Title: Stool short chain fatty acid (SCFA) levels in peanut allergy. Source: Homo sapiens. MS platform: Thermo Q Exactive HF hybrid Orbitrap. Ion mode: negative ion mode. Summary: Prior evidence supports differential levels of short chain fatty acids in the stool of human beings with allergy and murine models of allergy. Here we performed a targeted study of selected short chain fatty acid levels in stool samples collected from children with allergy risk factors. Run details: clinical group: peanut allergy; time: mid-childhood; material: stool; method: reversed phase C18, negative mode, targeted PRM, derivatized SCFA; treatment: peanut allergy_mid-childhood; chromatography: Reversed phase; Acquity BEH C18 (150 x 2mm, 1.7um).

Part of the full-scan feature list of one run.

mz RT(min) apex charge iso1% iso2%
251.1170 10.75 4.1e3 - - -
186.9335 10.76 4.3e3 - - -
427.1377 10.76 5.0e3 - - -
347.0107 10.77 1.1e4 - - -
288.0939 10.77 9.2e3 - - -
349.0084 10.77 6.3e3 - - -
351.9011 10.77 3.9e3 - - -
286.0967 10.77 2.1e4 - - -
313.1158 10.77 1.8e4 - - -
296.1255 10.77 8.4e3 - - -
286.9125 10.77 6.0e3 - - -
345.2075 10.77 5.6e3 - - -
318.0267 10.78 1.0e4 - - -
288.9536 10.78 4.0e3 - - -
185.0426 10.78 4.0e3 - - -
315.1815 10.79 5.3e3 - - -
201.9320 10.79 3.9e3 - - -
436.1016 10.79 2.3e4 - - -
433.0942 10.79 5.7e3 - - -
482.1073 10.80 5.6e3 - - -
210.9833 10.80 4.4e3 - - -
357.1746 10.80 1.7e4 1 21 -
235.8615 10.80 8.9e3 - - -
274.8858 10.80 4.3e3 - - -
330.9589 10.81 1.0e4 - - -
314.1519 10.81 5.3e3 - - -
316.8914 10.81 4.3e3 - - -
311.8523 10.81 4.0e3 - - -
341.1430 10.81 4.9e3 - - -
188.9326 10.81 4.4e3 - - -
213.9184 10.81 4.2e3 - - -
179.8917 10.81 3.9e3 - - -
297.2424 10.82 8.1e3 - - -
185.1178 10.82 5.4e3 - - -
248.0801 10.82 5.3e3 - - -
323.1505 10.82 6.6e3 - - -
372.1397 10.82 5.3e3 - - -
327.1448 10.82 4.0e3 - - -
440.1272 10.83 5.4e3 - - -
295.8820 10.83 4.4e3 - - -
352.8725 10.83 4.1e3 - - -
325.0807 10.84 8.5e3 - - -
437.1069 10.84 6.1e3 - - -
323.1154 10.84 5.1e3 - - -
297.0626 10.85 9.7e3 - - -
369.1207 10.85 8.0e3 - - -
341.1962 10.85 4.6e3 - - -
449.1505 10.85 5.2e3 - - -
254.8922 10.85 5.2e3 - - -
269.1220 10.85 4.5e3 - - -
417.1171 10.85 4.1e3 - - -
279.1804 10.85 4.4e3 - - -
343.0799 10.86 1.5e4 - - -
274.0418 10.86 8.9e3 - - -
294.9858 10.86 3.9e3 - - -
168.8356 10.86 3.9e3 - - -
299.0634 10.86 1.9e4 - - -
198.9662 10.86 5.3e3 - - -
254.9058 10.86 4.7e3 - - -
272.0447 10.87 2.4e4 - - -
157.8715 10.87 6.4e3 - - -
237.9448 10.87 5.2e3 - - -
181.0158 10.87 4.1e3 - - -
343.1589 10.87 4.1e3 - - -
256.8897 10.87 4.0e3 - - -
307.0802 10.87 1.9e4 - - -
171.8311 10.87 7.6e3 - - -
489.8715 10.87 4.3e3 - - -
187.1334 10.88 1.2e4 - - -
365.8892 10.88 4.8e3 - - -
235.8631 10.89 7.3e3 - - -
351.1242 10.89 8.5e3 - - -
305.1187 10.89 5.7e3 - - -
215.0096 10.90 2.5e4 - - -
341.1297 10.90 1.3e4 - - -
314.1110 10.90 1.0e4 - - -
382.8619 10.90 4.4e3 - - -
437.8490 10.90 4.1e3 - - -
464.2770 10.90 5.4e3 - - -
271.1918 10.90 5.1e3 - - -
171.8312 10.91 7.9e3 - - -
282.0888 10.91 4.6e3 - - -
385.1697 10.91 4.4e3 - - -
322.8935 10.91 3.9e3 - - -
297.2444 10.92 1.0e4 - - -
275.1154 10.92 5.4e3 - - -
481.0429 10.92 5.1e3 - - -
252.8837 10.92 4.0e3 - - -
188.9327 10.92 4.0e3 - - -
389.1086 10.92 5.2e3 - - -
365.8892 10.92 5.1e3 - - -
150.9820 10.92 3.9e3 - - -
413.1588 10.93 1.6e4 - - -
321.1209 10.93 5.7e3 - - -
481.1464 10.93 4.4e3 - - -
317.8307 10.93 4.0e3 - - -
407.1515 10.94 6.0e3 - - -
184.8958 10.94 4.3e3 - - -
265.1425 10.95 1.9e4 - - -
333.1367 10.95 9.5e3 - - -
235.0976 10.95 4.4e3 - - -
235.9895 10.96 8.7e3 - - -
190.8879 10.97 5.0e3 - - -
214.9090 10.97 4.0e3 - - -
